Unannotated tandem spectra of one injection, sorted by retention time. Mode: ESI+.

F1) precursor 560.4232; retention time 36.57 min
dominant (above 50% of base peak) | 542.5005,543.5146,473.4713
major (15-50%) | 541.6642,525.4550,502.5593
minor (4-15%) | 501.5105,475.3339,273.9466,528.4729,499.7115,504.4487,476.5766,524.4720

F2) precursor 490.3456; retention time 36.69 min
dominant (above 50% of base peak) | 472.4184,473.3896
major (15-50%) | 455.3512,430.3406
minor (4-15%) | 403.2565,432.3979,402.1609,405.1171,454.4059,413.2394,429.4854,447.2183,481.4423,445.1747

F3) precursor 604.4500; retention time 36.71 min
dominant (above 50% of base peak) | 132.1228,586.6975,587.4995
major (15-50%) | 546.5002,544.6697,492.5353
minor (4-15%) | 473.4038,568.5771,545.5961,519.4056,569.4780,542.7413,571.6863,489.4042

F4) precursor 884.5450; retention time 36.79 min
dominant (above 50% of base peak) | 624.5020,866.6412,825.7876,797.7000,867.6819
major (15-50%) | 799.2026,227.2328,840.5392,600.6892,850.6469,826.8066,799.8181,824.7910,699.7843

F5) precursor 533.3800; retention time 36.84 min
dominant (above 50% of base peak) | 474.4142
major (15-50%) | 473.5537,515.6013
minor (4-15%) | 475.4255,497.5863,516.4330,514.5919
trace (below 4%) | 445.4659,501.4128,417.4534,459.4341,503.4193,403.3438,265.2044

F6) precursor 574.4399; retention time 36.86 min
dominant (above 50% of base peak) | 556.5247,516.4614,473.4117
major (15-50%) | 557.3920,515.4941,555.6785,517.5230,518.4655,489.4388,227.2253,493.4361,539.5171,511.4350
minor (4-15%) | 474.1281

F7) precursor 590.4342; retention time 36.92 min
dominant (above 50% of base peak) | 118.1226,133.0859
major (15-50%) | 291.2325,247.2052
minor (4-15%) | 121.0648,165.0906,225.2208,590.4352,361.1743,177.1138,412.4399,421.3599,156.1471,141.9379

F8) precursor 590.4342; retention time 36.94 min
dominant (above 50% of base peak) | 573.4412
major (15-50%) | 572.5388
minor (4-15%) | 530.5259,505.3175,532.4344,534.4015,474.5175,558.4520
trace (below 4%) | 582.4964,547.3412,533.4280,528.5737,555.5621,514.4127

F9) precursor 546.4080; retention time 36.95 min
dominant (above 50% of base peak) | 417.2550,361.1916
major (15-50%) | 473.3176,364.1747,133.0860,291.2309,363.1708
minor (4-15%) | 420.2387,123.0804,247.2037,165.0906,210.1870,177.1121,121.0650

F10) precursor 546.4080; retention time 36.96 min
dominant (above 50% of base peak) | 473.4030,529.4914
major (15-50%) | 528.6768,490.3548
minor (4-15%) | 527.7361,489.5129,511.4763
trace (below 4%) | 486.5482,487.4545,474.3398,488.4246,419.3749,538.1232,458.5565

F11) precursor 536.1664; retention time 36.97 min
dominant (above 50% of base peak) | 299.0620,149.0450,281.0513
major (15-50%) | 344.9765,167.0555,415.0367
minor (4-15%) | 359.0289,221.0844,223.0636,225.0431,239.0949,341.0180,326.9658
trace (below 4%) | 355.0703

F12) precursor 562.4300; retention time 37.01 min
dominant (above 50% of base peak) | 467.1396,544.5743
major (15-50%) | 545.5645
minor (4-15%) | 503.0828,474.4825,475.4241,543.7499,504.5331,502.0225,527.4078,407.0220,530.5668,329.0640,499.3867

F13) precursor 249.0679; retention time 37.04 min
dominant (above 50% of base peak) | 132.0950
major (15-50%) | 118.1409,231.2382
minor (4-15%) | 221.2008,179.1419,189.2118,203.2390
trace (below 4%) | 207.1552,191.2247,176.1318,205.2196,193.1297,230.2878,165.1459

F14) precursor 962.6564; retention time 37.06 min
dominant (above 50% of base peak) | 944.5555,945.8528,699.6567
major (15-50%) | 309.2806,861.4963,878.5385,926.8577,903.7850,864.1754,867.1359,877.6405,870.5662,871.6060,561.3397

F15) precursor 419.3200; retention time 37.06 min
dominant (above 50% of base peak) | 363.1992
major (15-50%) | 362.1963,149.0233,307.1364,306.1331
minor (4-15%) | 109.1014,305.1294,402.3744,95.0858
trace (below 4%) | 123.1169,401.3810,362.3380,97.1013,123.0803

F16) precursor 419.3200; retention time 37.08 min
dominant (above 50% of base peak) | 363.2537
major (15-50%) | 275.0922,293.1681,362.2850,127.0941,401.3704
minor (4-15%) | 85.0993,361.2559,261.1302,402.4021,71.0910,289.1191,167.0754,149.0298

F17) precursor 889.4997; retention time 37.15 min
dominant (above 50% of base peak) | 505.3305
major (15-50%) | 871.6205
minor (4-15%) | 487.3085
trace (below 4%) | 407.3061,506.1957,872.6230,425.4010,857.7432,579.3447,385.4172

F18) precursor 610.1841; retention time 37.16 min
dominant (above 50% of base peak) | 355.0703
major (15-50%) | 285.0099,221.0844,299.0620,239.0950,149.0450
minor (4-15%) | 281.0515,400.9851,415.0368,418.9958,344.9770,167.0556
trace (below 4%) | 266.9991,225.0430

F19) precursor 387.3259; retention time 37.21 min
dominant (above 50% of base peak) | 201.1134
major (15-50%) | 370.3849,369.2603
minor (4-15%) | 219.1421,173.0779,331.2771
trace (below 4%) | 201.9426,255.1738,217.1843,327.3190,329.3079,187.2316,313.2835,239.2189

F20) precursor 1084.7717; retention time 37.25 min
dominant (above 50% of base peak) | 255.2030
major (15-50%) | 227.1547,1067.8704
minor (4-15%) | 387.3799
trace (below 4%) | 813.4470,515.4816,531.3368,255.9591,343.3474,1066.5302,841.7524,447.1497,299.2807,271.2640

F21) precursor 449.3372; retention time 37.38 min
dominant (above 50% of base peak) | 431.4638
major (15-50%) | 389.3237
minor (4-15%) | 419.4227,391.3882,432.4052,413.4732,433.1219,393.3840,123.0531,151.0364
trace (below 4%) | 305.2659,361.3549,417.4715,239.2741

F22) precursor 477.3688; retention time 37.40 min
dominant (above 50% of base peak) | 459.5115
major (15-50%) | 460.4602,421.3380,417.2603
minor (4-15%) | 419.3521,445.4546,441.5149,420.3823,458.5092,403.4770,151.1982,387.3835
trace (below 4%) | 365.4333,351.4349

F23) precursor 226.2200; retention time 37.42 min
dominant (above 50% of base peak) | 167.1656
major (15-50%) | 166.0876,208.2442,209.1310,150.1315,140.9989
minor (4-15%) | 100.1193,168.1622,142.1042,152.1812
trace (below 4%) | 110.0836,184.1325,180.2326,165.0988

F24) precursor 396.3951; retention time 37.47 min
dominant (above 50% of base peak) | 378.3726
major (15-50%) | 379.3371
minor (4-15%) | 337.4120,360.3497,352.3810,340.3763,351.3620,309.2978,225.2380,296.3439,298.3429,111.0814,323.3240
trace (below 4%) | 253.2683

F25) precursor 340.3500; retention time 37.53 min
dominant (above 50% of base peak) | 323.3291
major (15-50%) | 322.3402,305.2990,304.2941
minor (4-15%) | 282.2763,303.3266
trace (below 4%) | 241.2172,270.2441,269.2472,283.2592,255.2537,199.1506,242.2691,213.2027

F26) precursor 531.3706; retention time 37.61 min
dominant (above 50% of base peak) | 513.3906,475.3789
major (15-50%) | 418.3814,473.4955,459.4394,419.4002
minor (4-15%) | 471.4398,488.4411,495.5131,514.2937,455.3838,496.4459,485.5037,499.4722

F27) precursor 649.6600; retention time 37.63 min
dominant (above 50% of base peak) | 338.3537
major (15-50%) | 312.3094,631.5218
minor (4-15%) | 632.3873,589.4975,591.5549,593.2768,321.3805
trace (below 4%) | 619.6362,613.6027,517.5339,590.6565,565.2700,564.2951

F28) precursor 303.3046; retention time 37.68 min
dominant (above 50% of base peak) | 149.0864,135.0558,163.1091,191.1113
major (15-50%) | 177.1242,247.2027,219.1854,205.1858,233.2039,121.0624,207.1932,221.2395,109.0828,123.0823

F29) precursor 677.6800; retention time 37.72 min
dominant (above 50% of base peak) | 339.3747,338.3820,340.3616
minor (4-15%) | 659.6857
trace (below 4%) | 619.6201,617.5200,323.3738,303.3584,645.7162,321.3792,628.2980,341.3772,660.6751,603.4635

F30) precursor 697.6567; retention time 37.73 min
dominant (above 50% of base peak) | 679.6546,599.6662,360.3838
major (15-50%) | 680.6003,638.6657,637.5445,577.4418,612.2248,369.2313,639.6052,600.6992,609.4371,681.5219,580.7555

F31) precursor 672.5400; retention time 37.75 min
dominant (above 50% of base peak) | 560.5053
major (15-50%) | 475.4803,612.6387
minor (4-15%) | 501.5385,561.4442,363.3786
trace (below 4%) | 613.5730,500.6662,655.5879,657.6266,518.5900,476.5082,597.7530,527.6107

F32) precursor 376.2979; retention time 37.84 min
dominant (above 50% of base peak) | 320.1136,374.2715,123.1172,95.0850
major (15-50%) | 137.1323,358.3478,319.1075,293.1872,214.8899,217.8412,155.1584,107.9486,366.7612,95.1111

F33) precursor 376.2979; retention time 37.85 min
dominant (above 50% of base peak) | 358.4334,359.2549
major (15-50%) | 341.2884,299.1872,320.1270,291.2594,340.6654
minor (4-15%) | 321.1357,319.1162,313.0597,292.2321,318.0533,151.1972,165.1360

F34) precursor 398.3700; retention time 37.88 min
dominant (above 50% of base peak) | 380.4149,338.3889
major (15-50%) | 381.3108,299.2697
minor (4-15%) | 340.3389,339.3950,128.0443,366.4415,356.2809,323.3992,297.1732,225.1681,267.1468,286.3181

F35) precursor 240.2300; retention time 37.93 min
dominant (above 50% of base peak) | 223.1920,181.1598
major (15-50%) | 205.2172
minor (4-15%) | 222.1351,180.1815,136.1779,198.2494,170.1102
trace (below 4%) | 184.1957,224.0606,181.8152,121.1559,141.1502,135.1070

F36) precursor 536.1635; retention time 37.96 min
dominant (above 50% of base peak) | 299.0619,281.0512,149.0449
major (15-50%) | 415.0367,344.9764,359.0287,167.0556
minor (4-15%) | 223.0636,221.0842,341.0177,239.0946
trace (below 4%) | 326.9658,225.0426,503.1063

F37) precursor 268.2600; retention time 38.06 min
dominant (above 50% of base peak) | 251.2109,233.1525
major (15-50%) | 250.1612
minor (4-15%) | 156.1941
trace (below 4%) | 123.1129,210.1863,208.1953,251.9447,149.1490,209.2011,170.2143,167.1510,135.1552,153.1287

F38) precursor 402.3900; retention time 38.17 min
dominant (above 50% of base peak) | 115.0215
major (15-50%) | 385.2647,384.2671
minor (4-15%) | 325.3144,111.0511,191.2039,85.0842,367.4160,283.3527,125.1151,328.2921,297.3064,353.4299,344.3026

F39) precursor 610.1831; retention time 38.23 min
dominant (above 50% of base peak) | 355.0703
major (15-50%) | 285.0099,221.0844,299.0620,149.0450,239.0950
minor (4-15%) | 281.0514,400.9849,415.0369,418.9960,344.9770,167.0556
trace (below 4%) | 266.9987,489.0559

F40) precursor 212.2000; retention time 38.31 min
dominant (above 50% of base peak) | 195.1967,194.2126,86.1193,152.0492
major (15-50%) | 141.1310,153.0867
minor (4-15%) | 148.0844,126.9359,124.1285,93.0854,168.1860,142.1218,196.9323,180.1642

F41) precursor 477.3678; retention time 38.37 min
dominant (above 50% of base peak) | 459.4875
major (15-50%) | 460.3941,441.4993
minor (4-15%) | 421.3940,419.4823,431.4548,403.3502,417.4649,420.3961,418.4042,458.5122,193.1969,435.5134,377.3882

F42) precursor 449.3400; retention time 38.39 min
dominant (above 50% of base peak) | 431.4016
minor (4-15%) | 413.4542,389.3608,391.3929,432.3430,393.3694,433.1461,123.0763,349.3822
trace (below 4%) | 348.7303,151.1252,347.3029,405.4279,392.3673

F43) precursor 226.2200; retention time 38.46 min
dominant (above 50% of base peak) | 167.1573
major (15-50%) | 166.1513,208.1846,209.1672,141.0950
minor (4-15%) | 150.1861,122.1329,155.1972,149.1449
trace (below 4%) | 192.2474,194.1894,167.9107,141.9191,156.1679

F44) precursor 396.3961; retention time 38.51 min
dominant (above 50% of base peak) | 323.3884,354.4236
major (15-50%) | 336.4025,379.4207
minor (4-15%) | 324.3644,338.3972,340.3325,360.3672,355.3400
trace (below 4%) | 283.3334,240.2081,335.2656,270.2934,267.1721

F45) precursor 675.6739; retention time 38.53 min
dominant (above 50% of base peak) | 675.6736,657.5792,338.3596,619.4103
major (15-50%) | 658.5837,184.0368,615.5673,617.5432,620.4703
minor (4-15%) | 599.6603,613.6395,631.6254,618.5922,633.6558

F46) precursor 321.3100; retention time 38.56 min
dominant (above 50% of base peak) | 303.3502
minor (4-15%) | 97.0977,207.1975,81.1150,151.1212,193.2430,221.2752
trace (below 4%) | 109.1436,123.1614,83.1090,275.3056,135.1198,219.2471,285.2518

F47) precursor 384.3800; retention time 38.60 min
dominant (above 50% of base peak) | 366.3748,323.3695
major (15-50%) | 367.3170
minor (4-15%) | 324.2819,349.3528,328.3601,339.3691
trace (below 4%) | 337.4145,310.3456,300.3298,297.2817,298.2721,356.4216,272.1360

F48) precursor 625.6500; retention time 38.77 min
dominant (above 50% of base peak) | 313.3182,314.3197,312.3177
minor (4-15%) | 607.5696,341.2738,608.4601
trace (below 4%) | 565.5388,567.4933,569.4674,267.3218,551.3740,589.6671,339.3812,493.5140

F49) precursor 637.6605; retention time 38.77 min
dominant (above 50% of base peak) | 581.2418
major (15-50%) | 525.1816
minor (4-15%) | 393.0869,337.0208,469.1239,123.0420,513.4497,299.3531,163.0752
trace (below 4%) | 339.8414,586.8481,313.2658,366.3857

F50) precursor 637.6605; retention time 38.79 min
dominant (above 50% of base peak) | 326.3611,581.3127
major (15-50%) | 312.3787
minor (4-15%) | 619.4938,582.2429,620.5743,629.4335,577.4131,579.5240
trace (below 4%) | 327.2169,513.5574,525.2964,563.6419,602.6884

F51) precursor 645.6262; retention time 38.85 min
dominant (above 50% of base peak) | 334.3388
minor (4-15%) | 533.5563,627.5212,628.6295,598.6328,532.4886
trace (below 4%) | 542.5657,587.5206,630.4315,585.6620,559.7029,534.6516,545.5488,543.4445

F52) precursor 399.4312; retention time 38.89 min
dominant (above 50% of base peak) | 299.1703,255.1668,381.3478
major (15-50%) | 231.2393,273.2219,129.0297,199.1429
minor (4-15%) | 353.3964,382.4112,255.8600,300.1231,267.2668,339.3121,363.3413

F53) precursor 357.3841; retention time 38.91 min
dominant (above 50% of base peak) | 339.2518,245.1853
major (15-50%) | 340.3470,269.2627,329.3333,283.2217,321.3293
minor (4-15%) | 209.1643,311.2881,227.2486,133.0273,273.3012,115.1160,297.2173

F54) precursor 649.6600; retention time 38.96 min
dominant (above 50% of base peak) | 312.3665
major (15-50%) | 631.5942
minor (4-15%) | 589.4862,632.6253,184.0870,593.5427,338.3885,575.6030,531.6455,590.6019,617.6989
trace (below 4%) | 313.2246,562.4712,564.4222

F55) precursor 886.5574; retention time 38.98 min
dominant (above 50% of base peak) | 827.6176,868.6398,760.6561
major (15-50%) | 626.6448,799.6193,703.6974,809.5997,509.3170,485.3827,800.6769,812.5906
minor (4-15%) | 701.6848,842.9141,826.6021

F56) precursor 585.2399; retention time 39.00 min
dominant (above 50% of base peak) | 568.1316
major (15-50%) | 211.1811
minor (4-15%) | 340.0247,566.5947
trace (below 4%) | 568.8197,525.3649,529.5411,524.6340,475.3836,371.3320

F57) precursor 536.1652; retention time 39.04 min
dominant (above 50% of base peak) | 299.0622,281.0515
major (15-50%) | 149.0451,415.0370,344.9768,359.0291,167.0557
minor (4-15%) | 221.0845,223.0637,341.0183,239.0951
trace (below 4%) | 225.0429,326.9658,503.1080

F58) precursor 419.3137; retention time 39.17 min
dominant (above 50% of base peak) | 275.0920
major (15-50%) | 127.0528,293.1277,401.3179
minor (4-15%) | 148.9406,85.1054,289.1290,261.1476,141.1795
trace (below 4%) | 279.0984,179.1200,307.1662,363.3679,167.0531

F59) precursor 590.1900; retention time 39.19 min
dominant (above 50% of base peak) | 573.5262
major (15-50%) | 572.6085
minor (4-15%) | 571.6188,529.6733,532.4785,543.6186,530.5828,505.4277,524.1649,531.5120,534.2842,447.3755
trace (below 4%) | 528.6726,554.6196

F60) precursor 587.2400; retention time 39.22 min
dominant (above 50% of base peak) | 570.3060,569.6760
major (15-50%) | 211.2144
minor (4-15%) | 568.7202,529.6765,212.2526,551.5829,342.0813
trace (below 4%) | 213.2326,457.3665,541.5804,459.5029,341.1563,543.4584

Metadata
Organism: Homo sapiens
MS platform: LTQ Orbitrap Velos
Study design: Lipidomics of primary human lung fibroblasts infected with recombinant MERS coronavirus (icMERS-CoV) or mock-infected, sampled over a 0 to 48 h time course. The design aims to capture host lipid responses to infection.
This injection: treatment: icMERS-CoV infection; material: primary lung fibroblasts; time: 24 h; method: lipidomics LC-MS/MS, HSST3 column, positive mode
Project: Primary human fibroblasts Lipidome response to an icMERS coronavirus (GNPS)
